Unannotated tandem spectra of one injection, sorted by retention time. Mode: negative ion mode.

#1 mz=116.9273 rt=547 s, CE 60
strong (>30%): 99.924
medium (5-30%): 100.924 116.927

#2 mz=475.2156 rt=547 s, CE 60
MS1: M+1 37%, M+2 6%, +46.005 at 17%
strong (>30%): 99.924 116.927
medium (5-30%): 100.932 115.919
weak (<5%): 117.927

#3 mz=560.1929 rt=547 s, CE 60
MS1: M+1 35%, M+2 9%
strong (>30%): 99.924 116.927
medium (5-30%): 61.987 115.919

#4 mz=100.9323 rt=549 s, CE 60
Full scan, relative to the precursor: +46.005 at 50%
strong (>30%): 99.924
medium (5-30%): 100.925 100.932
weak (<5%): 100.960

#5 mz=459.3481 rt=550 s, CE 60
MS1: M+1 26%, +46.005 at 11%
strong (>30%): 50.967 110.139 125.065 160.840

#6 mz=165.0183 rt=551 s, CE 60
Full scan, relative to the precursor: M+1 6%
strong (>30%): 92.341
medium (5-30%): 61.987 67.157 86.529 87.570 99.464 99.999 105.168 154.624

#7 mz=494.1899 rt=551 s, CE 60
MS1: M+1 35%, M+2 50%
strong (>30%): 99.924 118.899
medium (5-30%): 71.937 96.959 294.783 300.081

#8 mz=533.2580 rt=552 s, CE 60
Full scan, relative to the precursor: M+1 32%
strong (>30%): 79.956 96.959
medium (5-30%): 92.082 108.058

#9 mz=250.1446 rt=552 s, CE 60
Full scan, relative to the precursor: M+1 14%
strong (>30%): 60.266 78.400 92.344 111.814 120.022 179.672 234.114

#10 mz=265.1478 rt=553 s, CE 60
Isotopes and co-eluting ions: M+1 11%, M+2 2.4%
strong (>30%): 96.959
medium (5-30%): 79.956

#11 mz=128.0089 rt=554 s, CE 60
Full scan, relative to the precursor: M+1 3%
strong (>30%): 92.339 92.344
medium (5-30%): 54.075 58.170 59.136 62.682 70.553 90.172 121.689

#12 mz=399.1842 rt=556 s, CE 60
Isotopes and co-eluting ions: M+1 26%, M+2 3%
strong (>30%): 99.924 116.927
medium (5-30%): 100.924 100.932 115.919
weak (<5%): 117.927

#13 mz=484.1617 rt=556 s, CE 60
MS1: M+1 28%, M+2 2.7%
strong (>30%): 99.924 116.927
medium (5-30%): 61.987 100.932 115.919

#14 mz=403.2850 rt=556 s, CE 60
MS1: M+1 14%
strong (>30%): 92.342 92.928
medium (5-30%): 70.220 83.014 91.889 364.626

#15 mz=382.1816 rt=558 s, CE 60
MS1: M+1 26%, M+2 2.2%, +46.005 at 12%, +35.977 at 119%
strong (>30%): 99.924

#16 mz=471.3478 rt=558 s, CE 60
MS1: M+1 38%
strong (>30%): 99.925 210.162 453.848 471.345

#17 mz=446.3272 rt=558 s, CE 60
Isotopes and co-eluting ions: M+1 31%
strong (>30%): 92.344
medium (5-30%): 55.632 56.812 57.928 61.780 71.371 163.347 176.663

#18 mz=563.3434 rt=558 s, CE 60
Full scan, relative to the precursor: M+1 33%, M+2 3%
strong (>30%): 50.895 61.987 90.081 191.829

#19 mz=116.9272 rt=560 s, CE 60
strong (>30%): 99.924
medium (5-30%): 100.924 116.927

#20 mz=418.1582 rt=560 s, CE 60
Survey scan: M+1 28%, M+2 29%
strong (>30%): 99.924 118.898
medium (5-30%): 61.987 115.919

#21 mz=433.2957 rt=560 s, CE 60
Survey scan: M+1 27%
strong (>30%): 59.012 88.904 99.924 116.927 345.809 363.410 423.844

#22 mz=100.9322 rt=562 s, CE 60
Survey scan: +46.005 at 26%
strong (>30%): 99.924
medium (5-30%): 100.925 100.932
weak (<5%): 100.959

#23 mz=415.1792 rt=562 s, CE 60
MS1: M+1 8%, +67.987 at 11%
strong (>30%): 99.924 115.919
medium (5-30%): 59.021 76.879 100.932 123.126 315.866 324.076 390.257 411.339

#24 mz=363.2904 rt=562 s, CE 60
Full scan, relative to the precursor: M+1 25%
strong (>30%): 50.718 63.430 75.782 84.516 92.342 96.959 97.204 119.367 120.886 247.587

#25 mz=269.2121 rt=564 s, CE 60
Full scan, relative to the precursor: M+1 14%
strong (>30%): 91.260 92.340 92.346
medium (5-30%): 50.238 58.288 80.298 99.788 166.542 166.557 176.610

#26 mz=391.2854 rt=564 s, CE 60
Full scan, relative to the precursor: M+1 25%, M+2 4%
strong (>30%): 81.033 136.925 144.081 282.771 391.284

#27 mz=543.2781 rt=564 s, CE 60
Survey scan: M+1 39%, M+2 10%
strong (>30%): 99.924 115.919
medium (5-30%): 61.987 100.932 116.927
weak (<5%): 248.833 535.239

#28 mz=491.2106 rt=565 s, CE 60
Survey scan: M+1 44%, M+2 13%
strong (>30%): 99.924 116.927
medium (5-30%): 79.956 115.919

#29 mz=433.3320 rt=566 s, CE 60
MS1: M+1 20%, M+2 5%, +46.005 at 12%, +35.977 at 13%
strong (>30%): 88.993 126.909 291.004 365.168

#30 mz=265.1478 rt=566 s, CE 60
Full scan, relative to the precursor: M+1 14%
strong (>30%): 96.959
medium (5-30%): 79.956

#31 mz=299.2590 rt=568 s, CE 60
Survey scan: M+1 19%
strong (>30%): 99.925 121.047 178.815 190.772 299.257

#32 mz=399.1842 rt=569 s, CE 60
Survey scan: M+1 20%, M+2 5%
strong (>30%): 99.924 116.927
medium (5-30%): 115.919 117.928 327.999

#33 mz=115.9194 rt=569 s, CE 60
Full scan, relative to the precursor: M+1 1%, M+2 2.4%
strong (>30%): 99.924
medium (5-30%): 115.919
weak (<5%): 100.925

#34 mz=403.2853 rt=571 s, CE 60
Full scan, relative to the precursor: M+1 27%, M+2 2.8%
strong (>30%): 59.568 67.360 74.822 116.818 134.725 140.967 141.035 148.644 148.656 331.216

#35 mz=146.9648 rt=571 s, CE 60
strong (>30%): 61.987

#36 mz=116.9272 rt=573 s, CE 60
strong (>30%): 99.924
medium (5-30%): 100.925 116.927

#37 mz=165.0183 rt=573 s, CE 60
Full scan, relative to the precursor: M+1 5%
strong (>30%): 54.081 54.473 61.987 75.740 89.924

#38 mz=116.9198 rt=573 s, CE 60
strong (>30%): 99.924
medium (5-30%): 100.924

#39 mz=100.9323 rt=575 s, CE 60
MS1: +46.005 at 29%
strong (>30%): 99.924
medium (5-30%): 100.925 100.932
weak (<5%): 100.960

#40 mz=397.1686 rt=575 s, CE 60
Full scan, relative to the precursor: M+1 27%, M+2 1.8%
strong (>30%): 99.924 116.927
medium (5-30%): 100.932 115.920

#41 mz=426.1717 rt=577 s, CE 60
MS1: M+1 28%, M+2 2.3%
strong (>30%): 99.924
medium (5-30%): 71.377 92.340 92.345 101.744 143.779 311.128
weak (<5%): 50.543 52.371 54.409

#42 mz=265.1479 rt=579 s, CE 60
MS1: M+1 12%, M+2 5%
strong (>30%): 96.959
medium (5-30%): 79.956
weak (<5%): 95.951

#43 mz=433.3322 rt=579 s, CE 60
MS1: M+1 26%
strong (>30%): 60.041 162.108 415.768 416.299

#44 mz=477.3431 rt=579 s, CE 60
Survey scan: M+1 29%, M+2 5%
strong (>30%): 79.956 79.974 109.993 347.906 462.775

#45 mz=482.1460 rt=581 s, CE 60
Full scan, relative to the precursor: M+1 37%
strong (>30%): 61.987 96.959 99.924 116.927 120.153 174.998 232.763 407.313 431.453

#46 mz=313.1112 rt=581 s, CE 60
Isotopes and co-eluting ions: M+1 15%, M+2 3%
strong (>30%): 99.924 116.927
medium (5-30%): 83.865 115.919

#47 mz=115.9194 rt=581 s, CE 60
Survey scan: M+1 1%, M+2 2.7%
strong (>30%): 99.924
medium (5-30%): 115.919
weak (<5%): 100.924

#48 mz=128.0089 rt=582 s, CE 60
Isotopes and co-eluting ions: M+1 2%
strong (>30%): 53.851 56.463 62.936 65.635 84.978 89.821 96.960

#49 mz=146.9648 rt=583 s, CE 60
strong (>30%): 61.987

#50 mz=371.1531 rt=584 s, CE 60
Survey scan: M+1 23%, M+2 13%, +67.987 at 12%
strong (>30%): 99.924 116.927
medium (5-30%): 100.932 115.919 117.927
weak (<5%): 194.992

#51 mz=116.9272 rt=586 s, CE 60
strong (>30%): 99.924
medium (5-30%): 100.924 116.927

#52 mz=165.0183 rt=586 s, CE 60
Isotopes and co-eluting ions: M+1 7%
strong (>30%): 50.054 61.987 89.924 119.997

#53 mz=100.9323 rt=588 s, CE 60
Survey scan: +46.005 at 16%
strong (>30%): 99.924
medium (5-30%): 100.925 100.932
weak (<5%): 100.959

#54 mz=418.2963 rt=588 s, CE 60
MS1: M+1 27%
strong (>30%): 61.987 90.976 92.021 288.117

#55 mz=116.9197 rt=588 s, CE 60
strong (>30%): 99.924
medium (5-30%): 100.925

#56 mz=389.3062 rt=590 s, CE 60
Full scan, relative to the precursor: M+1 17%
strong (>30%): 54.673 57.427 67.210 69.873 84.657 92.344 137.173 151.636 155.674 353.133

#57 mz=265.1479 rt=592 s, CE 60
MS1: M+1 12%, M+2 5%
strong (>30%): 96.959
medium (5-30%): 79.956
weak (<5%): 95.951

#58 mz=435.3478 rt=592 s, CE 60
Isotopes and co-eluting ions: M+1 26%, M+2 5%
strong (>30%): 66.894 71.887 81.033 86.888 122.036 132.081 146.018 268.727 435.352

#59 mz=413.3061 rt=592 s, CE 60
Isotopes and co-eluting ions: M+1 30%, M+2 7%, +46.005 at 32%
strong (>30%): 99.924 105.101 135.044 225.144 227.204 243.129 250.961 303.094 364.109

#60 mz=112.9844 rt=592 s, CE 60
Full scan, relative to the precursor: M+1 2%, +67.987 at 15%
strong (>30%): 97.930

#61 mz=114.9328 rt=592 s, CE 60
strong (>30%): 99.924
medium (5-30%): 97.930

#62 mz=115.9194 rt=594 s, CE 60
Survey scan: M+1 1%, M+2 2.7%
strong (>30%): 99.924
medium (5-30%): 115.919
weak (<5%): 100.925

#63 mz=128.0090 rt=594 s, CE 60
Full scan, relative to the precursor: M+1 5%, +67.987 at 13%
strong (>30%): 69.396 75.257 95.679 99.924 104.128

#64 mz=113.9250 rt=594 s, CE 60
strong (>30%): 97.930
medium (5-30%): 113.925

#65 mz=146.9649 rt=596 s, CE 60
strong (>30%): 61.987

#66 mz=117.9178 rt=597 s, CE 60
strong (>30%): 99.924 100.924
medium (5-30%): 101.923

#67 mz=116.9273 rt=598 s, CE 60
strong (>30%): 99.924
medium (5-30%): 100.925 116.927

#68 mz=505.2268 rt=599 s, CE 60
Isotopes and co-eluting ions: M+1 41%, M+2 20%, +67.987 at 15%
strong (>30%): 99.924 116.927
medium (5-30%): 134.864 226.975 281.280 428.708 442.169

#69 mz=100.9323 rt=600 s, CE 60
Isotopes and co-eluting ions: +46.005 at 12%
strong (>30%): 99.924
medium (5-30%): 100.925 100.932
weak (<5%): 100.959

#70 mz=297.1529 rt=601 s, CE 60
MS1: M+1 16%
strong (>30%): 79.956 119.049 183.011
medium (5-30%): 59.012 63.026 76.046 78.026 91.011 148.872 193.817 230.083 236.013

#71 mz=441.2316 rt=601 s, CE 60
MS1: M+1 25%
strong (>30%): 79.956 96.959
medium (5-30%): 53.932 61.986 95.951 291.165 409.223

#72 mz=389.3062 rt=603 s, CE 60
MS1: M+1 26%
strong (>30%): 92.343
medium (5-30%): 50.561 68.300 77.085 97.753 112.467 120.841 135.555 201.125

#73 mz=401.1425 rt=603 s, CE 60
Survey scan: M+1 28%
strong (>30%): 99.924 116.927
medium (5-30%): 115.920
weak (<5%): 100.925

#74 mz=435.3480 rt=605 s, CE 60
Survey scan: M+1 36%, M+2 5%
strong (>30%): 99.924 435.347
medium (5-30%): 122.036 125.914 154.109

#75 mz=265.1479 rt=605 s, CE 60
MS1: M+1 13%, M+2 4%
strong (>30%): 96.959
medium (5-30%): 79.956
weak (<5%): 95.951

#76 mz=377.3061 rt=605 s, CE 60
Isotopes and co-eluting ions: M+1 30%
strong (>30%): 61.987 65.954 78.957 81.033 81.916 103.861 122.036 243.908 307.318 377.307

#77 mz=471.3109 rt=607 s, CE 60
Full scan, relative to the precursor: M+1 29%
strong (>30%): 50.057 52.988 83.092 89.956 268.139 301.098 304.169 348.063

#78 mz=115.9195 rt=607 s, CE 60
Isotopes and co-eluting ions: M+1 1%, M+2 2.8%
strong (>30%): 99.924
medium (5-30%): 100.924 115.919

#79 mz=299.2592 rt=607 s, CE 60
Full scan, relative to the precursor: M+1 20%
strong (>30%): 53.385 67.964 88.345 148.510

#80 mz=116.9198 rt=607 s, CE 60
strong (>30%): 99.924
medium (5-30%): 100.925

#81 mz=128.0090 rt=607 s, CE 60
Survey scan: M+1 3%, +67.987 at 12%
strong (>30%): 51.562 57.923 86.024 99.924 103.702

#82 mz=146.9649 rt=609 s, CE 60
strong (>30%): 61.987

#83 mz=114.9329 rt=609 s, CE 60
strong (>30%): 99.924
medium (5-30%): 97.930

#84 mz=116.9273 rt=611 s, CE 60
strong (>30%): 99.924
medium (5-30%): 100.925 116.927

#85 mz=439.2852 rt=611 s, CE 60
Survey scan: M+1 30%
strong (>30%): 99.925 149.060
medium (5-30%): 59.917 65.939 78.957 103.080 121.065 150.089

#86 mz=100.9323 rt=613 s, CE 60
strong (>30%): 99.924
medium (5-30%): 100.925 100.932
weak (<5%): 100.960

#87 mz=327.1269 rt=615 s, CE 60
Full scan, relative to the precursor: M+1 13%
strong (>30%): 99.924 116.927
medium (5-30%): 100.932 115.919 117.928
weak (<5%): 100.925

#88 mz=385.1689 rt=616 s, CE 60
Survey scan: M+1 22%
strong (>30%): 99.924 116.927
medium (5-30%): 115.920 337.242 382.054

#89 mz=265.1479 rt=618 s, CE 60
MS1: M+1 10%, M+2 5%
strong (>30%): 96.959
medium (5-30%): 61.987 79.956
weak (<5%): 95.951

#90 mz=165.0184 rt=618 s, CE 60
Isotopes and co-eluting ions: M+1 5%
strong (>30%): 61.987 62.985 64.147 92.340 92.345

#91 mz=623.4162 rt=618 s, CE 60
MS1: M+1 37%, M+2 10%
strong (>30%): 50.924 59.012 123.933 163.076 223.123 318.363

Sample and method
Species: Rattus norvegicus
Mass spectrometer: Thermo Q Exactive Orbitrap
Health: CCl4-induced liver fibrosis
Treatment: Rhododendron molle extract
Time: 2 weeks
Dose: 0.07875 g/kg body weight
Material: feces
Sample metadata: concentration: 0.07875g/kg (body weight)
Study: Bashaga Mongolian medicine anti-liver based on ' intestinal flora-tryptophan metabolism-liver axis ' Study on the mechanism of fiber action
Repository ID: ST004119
